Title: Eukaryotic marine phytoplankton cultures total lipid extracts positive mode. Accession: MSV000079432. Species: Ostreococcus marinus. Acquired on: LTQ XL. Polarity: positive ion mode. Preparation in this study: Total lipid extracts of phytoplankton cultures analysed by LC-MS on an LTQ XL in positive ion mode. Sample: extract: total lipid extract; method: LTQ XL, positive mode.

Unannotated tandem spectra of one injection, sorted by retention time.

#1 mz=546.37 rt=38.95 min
{"mz": [236.0880, 237.0767, 290.1911, 370.2601, 528.3121, 529.3671],
 "ab": [75, 9, 5, 7, 100, 34]}

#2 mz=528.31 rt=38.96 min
{"mz": [162.0667, 173.0576, 200.1310, 201.1556, 203.0640, 218.0067, 315.3390, 360.1632, 425.2328, 426.3849, 428.2557, 448.2948, 469.2417, 485.3042],
 "ab": [12, 7, 48, 12, 8, 6, 8, 4, 100, 13, 9, 4, 10, 6]}

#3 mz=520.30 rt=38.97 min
{"mz": [143.9907, 236.1141, 237.0687, 290.0962, 384.2162, 502.3403, 503.4354],
 "ab": [6, 100, 8, 9, 6, 81, 29]}

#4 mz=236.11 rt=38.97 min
{"mz": [74.9487, 84.8906, 86.9481, 100.0733, 102.9669, 129.0671, 140.9861, 144.0794, 145.1875, 159.0110, 177.1536, 209.0535],
 "ab": [6, 9, 11, 41, 7, 17, 6, 100, 8, 10, 7, 6]}

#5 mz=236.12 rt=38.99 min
{"mz": [84.9810, 86.9874, 100.0863, 103.0013, 128.9014, 140.8820, 144.0625, 145.0650, 158.8850, 177.0847],
 "ab": [4, 9, 37, 10, 13, 9, 100, 13, 11, 13]}

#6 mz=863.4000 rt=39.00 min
{"mz": [341.3575, 359.2302, 360.2805, 361.2116, 377.2645, 379.2781, 661.3884, 662.4127, 663.4236, 664.4556, 799.2642, 800.4570, 801.3837, 843.2962, 844.3590, 845.4899],
 "ab": [5, 58, 8, 7, 6, 6, 72, 30, 100, 12, 17, 11, 13, 10, 6, 6]}

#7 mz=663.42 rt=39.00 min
{"mz": [303.2731, 341.2416, 359.2045, 360.2444, 361.2408],
 "ab": [5, 13, 100, 25, 21]}

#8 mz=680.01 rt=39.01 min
{"mz": [542.6055, 543.6158, 567.0967, 612.9559, 618.8949, 620.4051, 621.4734, 622.4554, 623.2978, 624.4604, 632.9355, 635.4808, 641.0496, 642.7831, 644.5479, 648.5936, 660.4023, 661.3372, 662.4047, 663.4144, 669.5453, 678.3206],
 "ab": [19, 13, 12, 11, 15, 8, 13, 20, 45, 10, 13, 14, 16, 10, 8, 16, 45, 100, 72, 60, 17, 30]}

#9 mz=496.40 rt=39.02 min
{"mz": [144.0732, 236.1085, 237.0900, 439.1813, 440.1586, 477.3264, 478.2935, 479.2854],
 "ab": [9, 100, 24, 27, 9, 37, 64, 16]}

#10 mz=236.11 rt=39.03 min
{"mz": [85.0061, 86.9658, 100.0736, 100.9910, 102.9435, 129.0432, 140.8586, 144.0423, 145.1608, 159.0708],
 "ab": [4, 8, 40, 5, 9, 14, 12, 100, 7, 11]}

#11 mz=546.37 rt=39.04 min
{"mz": [218.1454, 236.1007, 237.1058, 290.1935, 370.2852, 528.3072, 529.4079],
 "ab": [4, 79, 10, 5, 7, 100, 31]}

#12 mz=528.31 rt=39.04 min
{"mz": [153.0248, 195.0783, 200.1829, 219.1617, 305.2369, 325.2215, 328.3091, 401.3643, 410.1890, 412.6667, 425.2802, 426.2195, 439.8210, 449.1463, 464.5213, 469.7432, 484.1375, 493.0628, 499.2989, 500.0334, 509.3179, 513.2496],
 "ab": [6, 5, 65, 11, 6, 10, 6, 7, 6, 15, 100, 44, 12, 8, 7, 27, 8, 9, 5, 12, 11, 9]}

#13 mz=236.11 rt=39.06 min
{"mz": [85.0477, 86.9606, 100.0798, 102.9014, 129.0524, 141.0334, 142.0712, 144.0445, 145.1184, 158.9556],
 "ab": [14, 8, 19, 11, 11, 8, 4, 100, 8, 12]}

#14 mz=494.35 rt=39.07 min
{"mz": [144.1171, 236.1144, 237.1856, 383.0821, 439.3179, 476.2808, 477.3315],
 "ab": [7, 100, 9, 6, 21, 84, 23]}

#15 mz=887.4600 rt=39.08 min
{"mz": [359.1996, 360.2136, 361.2322, 687.4012, 688.3957, 825.3528, 826.3821],
 "ab": [36, 6, 6, 100, 36, 11, 4]}

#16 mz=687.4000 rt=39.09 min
{"mz": [261.2022, 303.2336, 341.2610, 343.3337, 359.2178, 360.2678, 361.2980],
 "ab": [6, 12, 9, 4, 100, 15, 17]}

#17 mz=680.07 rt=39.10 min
{"mz": [298.1672, 533.4571, 536.6343, 543.0437, 543.8847, 565.1097, 568.5163, 618.6140, 621.5110, 622.3956, 623.3027, 624.3837, 643.4119, 646.5188, 655.5803, 660.4157, 661.3120, 662.4080, 663.3837, 670.2098, 670.8256, 678.4637],
 "ab": [20, 9, 8, 17, 8, 7, 8, 8, 12, 7, 26, 13, 9, 12, 8, 16, 70, 55, 100, 13, 8, 10]}

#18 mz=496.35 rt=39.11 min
{"mz": [144.0943, 236.0897, 237.1902, 383.2232, 439.1978, 440.1574, 477.3251, 478.3402, 479.3736],
 "ab": [9, 100, 26, 5, 27, 9, 40, 62, 23]}

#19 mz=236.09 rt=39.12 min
{"mz": [84.9792, 86.9765, 100.1205, 102.9576, 129.1116, 141.1219, 144.0645, 145.1842, 159.0545, 176.9406],
 "ab": [9, 7, 47, 6, 8, 5, 100, 13, 12, 9]}

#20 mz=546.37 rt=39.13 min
{"mz": [236.0932, 237.1373, 290.1497, 370.3187, 410.3447, 425.3849, 528.3513, 529.4479],
 "ab": [86, 9, 7, 7, 5, 4, 100, 28]}

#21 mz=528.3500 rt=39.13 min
{"mz": [141.9688, 157.1768, 171.1204, 191.0201, 200.0793, 200.9833, 205.0539, 227.9947, 233.0641, 235.1426, 258.3143, 269.1990, 284.2600, 327.8821, 425.2784, 426.3423, 471.1748, 497.2997, 510.0939, 511.5646],
 "ab": [5, 5, 10, 5, 69, 11, 8, 8, 6, 4, 10, 5, 8, 8, 100, 32, 14, 5, 5, 6]}

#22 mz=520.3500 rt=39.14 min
{"mz": [144.0140, 236.0925, 237.1019, 290.1857, 384.2547, 416.1948, 502.3540, 503.3477],
 "ab": [5, 100, 12, 9, 4, 8, 76, 29]}

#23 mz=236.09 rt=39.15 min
{"mz": [75.0096, 84.9216, 87.0704, 99.9781, 101.0256, 129.0455, 141.0491, 144.1136, 159.0509],
 "ab": [15, 20, 21, 61, 7, 14, 20, 100, 19]}

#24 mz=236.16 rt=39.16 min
{"mz": [84.9082, 86.9546, 100.0739, 101.1184, 102.9755, 129.0525, 143.9821, 145.0675, 158.9364, 177.0289],
 "ab": [6, 9, 33, 5, 10, 10, 100, 7, 10, 5]}

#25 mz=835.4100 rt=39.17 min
{"mz": [359.1929, 633.3856, 634.6788, 635.4286, 636.4944, 772.6410, 773.3841, 815.3602, 816.5842, 817.4185],
 "ab": [35, 9, 10, 100, 15, 8, 12, 9, 19, 30]}

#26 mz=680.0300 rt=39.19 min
{"mz": [298.2372, 413.2709, 441.2847, 485.2173, 542.7318, 567.1662, 619.3038, 623.1208, 624.1446, 633.5341, 642.4404, 643.7969, 644.5786, 646.8687, 649.3519, 660.3575, 661.2785, 662.5014, 663.4135, 669.5777, 670.7454, 678.4832],
 "ab": [17, 11, 10, 9, 13, 14, 10, 48, 14, 10, 12, 11, 9, 11, 10, 48, 89, 91, 100, 10, 16, 14]}

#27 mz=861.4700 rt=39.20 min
{"mz": [359.2002, 360.2023, 661.3747, 662.4953, 799.3804, 800.3657, 841.3857, 842.4341, 843.3496],
 "ab": [36, 5, 100, 27, 17, 4, 8, 14, 13]}

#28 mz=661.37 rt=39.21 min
{"mz": [261.2275, 341.2151, 359.2103, 360.1741, 361.3547, 377.2571],
 "ab": [5, 11, 100, 10, 18, 4]}

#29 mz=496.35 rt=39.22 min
{"mz": [144.1368, 236.1135, 237.1129, 383.1399, 439.1335, 440.2257, 477.3111, 478.3723, 479.4142],
 "ab": [8, 100, 27, 6, 27, 11, 47, 53, 17]}

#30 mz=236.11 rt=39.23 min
{"mz": [86.9045, 99.9310, 128.9577, 144.0748, 145.1773, 159.0882],
 "ab": [7, 26, 10, 100, 20, 8]}

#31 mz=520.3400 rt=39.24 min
{"mz": [144.1201, 236.1324, 237.1996, 281.0055, 290.1544, 384.3205, 416.3944, 501.0799, 502.2873, 503.3320],
 "ab": [6, 100, 8, 4, 10, 5, 9, 5, 76, 30]}

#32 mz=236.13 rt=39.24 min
{"mz": [75.0300, 87.0325, 100.0614, 100.9509, 102.8912, 129.0121, 144.1691, 158.9843],
 "ab": [5, 4, 34, 6, 10, 8, 100, 6]}

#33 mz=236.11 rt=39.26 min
{"mz": [84.9559, 87.1016, 100.0058, 103.0684, 128.9266, 144.1501, 145.0397, 159.1588],
 "ab": [5, 7, 55, 7, 18, 100, 11, 8]}

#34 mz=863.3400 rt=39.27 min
{"mz": [341.2429, 359.2246, 360.2725, 361.2155, 377.2542, 379.3412, 661.4254, 662.5735, 663.4700, 664.4515, 799.3315, 800.3567, 801.3095, 843.4189, 844.4075, 845.4354],
 "ab": [7, 64, 9, 8, 6, 6, 100, 39, 96, 10, 17, 12, 15, 7, 7, 8]}

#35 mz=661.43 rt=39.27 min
{"mz": [303.2559, 341.3348, 359.2134, 360.1726, 361.3046],
 "ab": [7, 9, 100, 12, 15]}

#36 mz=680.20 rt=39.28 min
{"mz": [298.2453, 542.7447, 619.3806, 621.3388, 622.6646, 623.3126, 635.3358, 660.4661, 661.3917, 662.4286, 663.3317, 670.2867, 678.5001],
 "ab": [5, 5, 5, 4, 5, 11, 7, 7, 31, 33, 100, 6, 13]}

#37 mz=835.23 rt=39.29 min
{"mz": [359.2440, 633.3589, 635.3601, 771.3962, 772.5612, 773.4131, 815.3732, 816.3848, 817.3738],
 "ab": [32, 9, 100, 7, 5, 13, 15, 13, 28]}

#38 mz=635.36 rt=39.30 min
{"mz": [303.2682, 341.2806, 359.1951, 361.2679],
 "ab": [6, 12, 100, 14]}

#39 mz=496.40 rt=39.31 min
{"mz": [144.0928, 236.0568, 237.0896, 383.1551, 439.1225, 440.2545, 477.3295, 478.3080, 479.3775],
 "ab": [9, 100, 33, 4, 26, 11, 57, 48, 17]}

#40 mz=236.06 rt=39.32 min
{"mz": [73.0344, 74.9785, 84.8969, 86.9373, 100.1313, 103.0542, 129.0158, 140.9901, 144.0709, 145.0163, 158.9627, 176.8862],
 "ab": [6, 6, 9, 4, 33, 5, 11, 7, 100, 19, 5, 7]}

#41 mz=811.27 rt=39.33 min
{"mz": [359.2152, 360.2602, 361.3524, 537.4916, 608.3652, 609.4642, 610.6829, 611.4214, 625.4698, 747.2550, 748.5320, 749.3672, 791.4211, 792.5363, 793.3610, 809.5551],
 "ab": [48, 6, 5, 5, 4, 36, 29, 100, 5, 6, 12, 14, 5, 11, 21, 5]}

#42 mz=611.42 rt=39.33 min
{"mz": [175.0384, 303.1038, 341.1232, 359.2549, 360.2728, 361.2841],
 "ab": [5, 14, 12, 100, 8, 14]}

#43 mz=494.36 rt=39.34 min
{"mz": [144.0791, 236.0799, 237.1370, 439.1819, 476.2971, 477.3115],
 "ab": [6, 100, 11, 10, 71, 21]}

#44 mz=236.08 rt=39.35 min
{"mz": [74.9871, 86.8753, 100.0516, 103.0858, 144.0797, 158.8745],
 "ab": [9, 10, 39, 5, 100, 5]}

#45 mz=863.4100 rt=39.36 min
{"mz": [303.2372, 341.3018, 359.2343, 360.3024, 361.2535, 377.3567, 379.4061, 661.4228, 662.4581, 663.4630, 664.5075, 799.2734, 800.2850, 801.2760, 843.4207, 844.4132, 845.5565],
 "ab": [7, 7, 74, 10, 8, 8, 8, 99, 48, 100, 14, 19, 9, 17, 7, 5, 6]}

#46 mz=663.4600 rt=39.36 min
{"mz": [303.2639, 341.3073, 359.2136, 360.2101, 361.3185, 362.4300],
 "ab": [6, 9, 100, 24, 15, 5]}

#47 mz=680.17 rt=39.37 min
{"mz": [298.2163, 542.7743, 623.2960, 624.2560, 642.8695, 644.3384, 649.5502, 660.4376, 661.4000, 662.4465, 663.3378, 670.1212, 678.4143],
 "ab": [4, 6, 14, 4, 6, 6, 4, 7, 29, 30, 100, 5, 11]}

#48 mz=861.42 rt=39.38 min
{"mz": [359.1929, 659.3764, 661.3911, 662.3941, 798.5706, 799.3071, 841.3730, 842.4656, 843.3378],
 "ab": [34, 5, 100, 19, 5, 15, 12, 10, 8]}

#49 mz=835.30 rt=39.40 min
{"mz": [359.2334, 633.3973, 635.3937, 772.4119, 773.3361, 815.3744, 816.3341, 817.3303],
 "ab": [31, 8, 100, 4, 15, 11, 10, 23]}

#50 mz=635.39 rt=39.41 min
{"mz": [303.3090, 341.3084, 359.2642, 361.1694],
 "ab": [6, 10, 100, 14]}

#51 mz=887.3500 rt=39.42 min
{"mz": [359.2156, 360.2718, 361.2659, 687.3915, 688.4141, 701.4509, 823.3773, 824.8426, 825.4659],
 "ab": [36, 6, 5, 100, 28, 5, 4, 7, 11]}

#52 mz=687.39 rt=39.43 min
{"mz": [303.3317, 341.2650, 359.2347, 360.2415, 361.3065],
 "ab": [4, 10, 100, 8, 22]}

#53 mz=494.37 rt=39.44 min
{"mz": [144.0492, 236.0974, 237.1559, 290.1345, 439.1778, 476.3592, 477.4030],
 "ab": [8, 100, 11, 5, 12, 73, 25]}

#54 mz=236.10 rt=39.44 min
{"mz": [69.0983, 85.0750, 100.1068, 128.9252, 141.0424, 144.0317, 145.0745, 159.0894, 177.0891],
 "ab": [4, 8, 42, 12, 12, 100, 7, 6, 5]}

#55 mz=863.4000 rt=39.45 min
{"mz": [303.2768, 341.2394, 359.2196, 360.2230, 361.3581, 377.3343, 379.3557, 661.4387, 662.4636, 663.4252, 664.5457, 675.4515, 799.2809, 800.3482, 801.3766, 843.3318, 844.4885, 845.4280],
 "ab": [4, 5, 63, 11, 7, 7, 7, 100, 40, 91, 10, 4, 23, 11, 14, 4, 4, 4]}

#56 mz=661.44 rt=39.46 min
{"mz": [303.1516, 341.2333, 359.1899, 360.2381, 361.3109, 379.3489],
 "ab": [4, 9, 100, 14, 17, 5]}

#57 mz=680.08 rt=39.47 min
{"mz": [298.2385, 413.1794, 524.8909, 540.5672, 542.6248, 564.8405, 565.7422, 567.1474, 611.6699, 621.5926, 622.6004, 623.2310, 624.2836, 634.2673, 638.8112, 648.9556, 660.2093, 661.3023, 662.4044, 663.3420, 670.0772, 678.4998],
 "ab": [6, 6, 5, 7, 7, 5, 6, 14, 6, 6, 13, 36, 9, 13, 7, 6, 10, 56, 54, 100, 12, 8]}

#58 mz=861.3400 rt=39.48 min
{"mz": [359.1891, 377.1989, 379.2965, 659.4579, 660.6191, 661.3810, 662.4874, 799.3304, 841.3740, 842.3687, 843.4147],
 "ab": [37, 5, 5, 7, 5, 100, 15, 14, 12, 10, 7]}

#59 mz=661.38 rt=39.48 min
{"mz": [303.3056, 341.2527, 359.1791, 361.3212, 377.2491],
 "ab": [6, 14, 100, 15, 4]}

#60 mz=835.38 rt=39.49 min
{"mz": [359.2828, 633.3787, 635.3395, 636.3538, 772.5457, 773.3716, 815.4088, 816.4599, 817.4235],
 "ab": [31, 6, 100, 8, 5, 13, 8, 10, 16]}
